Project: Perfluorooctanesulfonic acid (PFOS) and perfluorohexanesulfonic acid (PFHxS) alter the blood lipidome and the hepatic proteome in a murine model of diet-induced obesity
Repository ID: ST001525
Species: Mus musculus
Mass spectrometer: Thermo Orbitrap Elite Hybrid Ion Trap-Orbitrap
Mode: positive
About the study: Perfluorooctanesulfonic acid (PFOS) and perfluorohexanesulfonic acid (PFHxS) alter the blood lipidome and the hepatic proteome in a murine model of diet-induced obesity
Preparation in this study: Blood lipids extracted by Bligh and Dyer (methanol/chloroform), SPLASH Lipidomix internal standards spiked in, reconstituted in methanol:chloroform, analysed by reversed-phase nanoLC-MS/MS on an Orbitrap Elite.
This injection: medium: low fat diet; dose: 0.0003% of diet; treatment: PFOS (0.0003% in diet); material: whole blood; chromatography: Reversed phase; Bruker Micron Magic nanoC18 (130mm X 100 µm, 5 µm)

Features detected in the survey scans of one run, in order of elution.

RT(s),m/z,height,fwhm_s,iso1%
2157,818.508,2.9e3,18,-
2157,445.240,2.1e3,21,-
2160,358.247,7.9e3,13,-
2160,382.208,1.3e3,13,-
2160,519.326,1.2e3,25,-
2160,434.312,1.2e3,9,-
2162,773.491,2.3e4,13,43
2162,414.215,9.5e3,13,-
2162,768.536,9.3e3,13,49
2162,421.317,4.9e3,16,-
2162,431.261,2.6e3,19,-
2162,752.512,2.6e3,9,-
2162,449.348,1.8e3,11,-
2162,475.287,1.8e3,9,-
2164,607.364,2.8e3,11,-
2164,690.460,2.7e3,7,-
2164,563.338,2.5e3,7,-
2164,602.409,2.3e3,7,-
2164,464.207,1.6e3,16,-
2165,646.434,2.9e3,7,-
2165,651.390,2.4e3,7,-
2165,734.487,2.3e3,7,-
2165,695.416,2.1e3,7,-
2165,613.338,1.8e3,19,-
2168,350.987,1.1e4,12,-
2168,383.080,6.1e3,10,-
2168,542.323,2.7e3,81,-
2168,399.046,1.4e3,21,-
2171,616.174,4.2e3,20,39
2171,399.272,2.4e3,67,-
2171,375.214,2.2e3,60,-
2171,385.293,2.1e3,72,-
2171,393.225,1.5e3,34,-
2171,451.259,1.5e3,138,-
2171,425.110,1.5e3,173,-
2171,701.557,1.4e3,172,-
2171,395.166,1.3e3,25,-
2171,544.337,1.3e3,20,-
2171,522.136,1.3e3,69,-
2171,403.940,1.2e3,17,-
